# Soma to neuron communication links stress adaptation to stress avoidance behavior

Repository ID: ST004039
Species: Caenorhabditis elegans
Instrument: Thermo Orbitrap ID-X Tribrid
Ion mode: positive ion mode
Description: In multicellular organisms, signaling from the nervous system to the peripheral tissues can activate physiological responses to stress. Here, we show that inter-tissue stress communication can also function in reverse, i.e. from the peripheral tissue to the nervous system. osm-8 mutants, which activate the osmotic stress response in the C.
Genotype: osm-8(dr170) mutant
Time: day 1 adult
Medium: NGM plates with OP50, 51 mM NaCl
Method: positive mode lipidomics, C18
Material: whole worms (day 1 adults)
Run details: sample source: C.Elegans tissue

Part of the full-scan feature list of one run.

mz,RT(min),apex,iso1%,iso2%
270.242,0.80,8.7e5,-,-
291.107,0.80,7.7e5,-,-
386.290,0.80,7.0e5,-,-
278.185,0.80,6.7e5,49,-
724.510,0.80,6.4e5,59,-
267.156,0.80,6.0e5,-,-
298.201,0.80,5.4e5,-,-
284.258,0.80,4.0e5,-,-
536.380,0.80,3.8e5,-,-
300.253,0.80,3.8e5,-,-
342.227,0.80,3.8e5,-,-
315.204,0.80,3.6e5,-,-
328.248,0.80,3.6e5,-,-
283.238,0.80,2.4e5,-,-
259.201,0.80,2.4e5,-,-
368.279,0.80,2.0e5,-,-
398.241,0.80,1.8e5,-,-
257.186,0.80,1.7e5,-,-
265.227,0.80,1.2e5,-,-
309.254,0.80,1.1e5,-,-
362.254,0.82,7.7e5,-,-
256.227,0.82,6.3e5,-,-
284.185,0.82,5.9e5,-,-
372.274,0.82,4.9e5,-,-
260.185,0.82,4.7e5,-,-
374.253,0.82,4.5e5,-,-
269.222,0.82,4.1e5,-,-
274.201,0.82,3.0e5,-,-
274.237,0.82,3.0e5,-,-
290.232,0.82,2.8e5,-,-
288.217,0.82,2.6e5,-,-
284.222,0.82,2.5e5,-,-
331.209,0.82,2.2e5,-,-
266.248,0.82,1.2e5,-,-
294.170,0.85,8.7e5,-,-
610.381,0.85,5.9e5,-,-
286.237,0.85,4.4e5,-,-
268.212,0.85,4.2e5,-,-
344.243,0.85,4.0e5,-,-
316.248,0.85,3.9e5,-,-
456.793,0.85,3.8e5,-,-
268.263,0.85,3.2e5,-,-
296.243,0.85,2.7e5,-,-
812.563,0.85,2.6e5,48,-
289.141,0.85,1.9e5,-,-
444.332,0.85,1.5e5,-,-
276.180,0.85,1.5e5,-,-
266.232,0.85,1.4e5,-,-
311.294,0.85,1.2e5,-,-
334.259,0.85,9.6e4,-,-
406.785,0.87,7.5e5,44,-
743.432,0.87,6.8e5,47,-
271.190,0.87,4.8e5,-,-
256.191,0.87,3.8e5,-,-
372.219,0.87,3.1e5,-,-
270.279,0.87,2.8e5,-,-
257.175,0.87,2.7e5,-,-
289.248,0.87,2.6e5,-,-
266.175,0.87,2.3e5,-,-
448.233,0.87,1.8e5,-,-
326.269,0.87,1.7e5,-,-
312.253,0.87,1.7e5,-,-
265.143,0.87,1.6e5,-,-
490.264,0.87,1.4e5,-,-
256.263,0.87,1.1e5,-,-
269.175,0.90,5.6e5,-,-
409.281,0.90,5.2e5,-,-
255.159,0.90,4.6e5,-,-
250.118,0.90,4.1e5,-,-
256.209,0.90,4.0e5,-,-
264.196,0.90,3.6e5,-,-
293.211,0.90,3.4e5,-,-
302.232,0.90,3.3e5,-,-
309.206,0.90,3.2e5,-,-
311.222,0.90,2.4e5,-,-
412.306,0.90,2.2e5,-,-
298.237,0.90,2.1e5,-,-
388.233,0.90,1.9e5,-,-
312.217,0.90,1.9e5,-,-
379.215,0.90,1.9e5,-,-
287.185,0.90,1.8e5,-,-
254.175,0.90,1.5e5,-,-
382.258,0.90,1.3e5,-,-
315.216,0.90,1.3e5,-,-
272.222,0.92,8.1e5,-,-
316.238,0.92,6.1e5,-,-
499.374,0.92,5.6e5,33,-
250.180,0.92,4.5e5,-,-
267.195,0.92,4.4e5,-,-
328.212,0.92,3.7e5,-,-
285.206,0.92,3.2e5,-,-
254.211,0.92,2.9e5,-,-
635.367,0.92,2.8e5,-,-
279.195,0.92,2.5e5,-,-
253.143,0.92,2.4e5,-,-
313.237,0.92,1.9e5,-,-
318.264,0.92,1.8e5,-,-
369.227,0.92,1.5e5,-,-
508.267,0.92,1.5e5,-,-
446.311,0.92,1.4e5,-,-
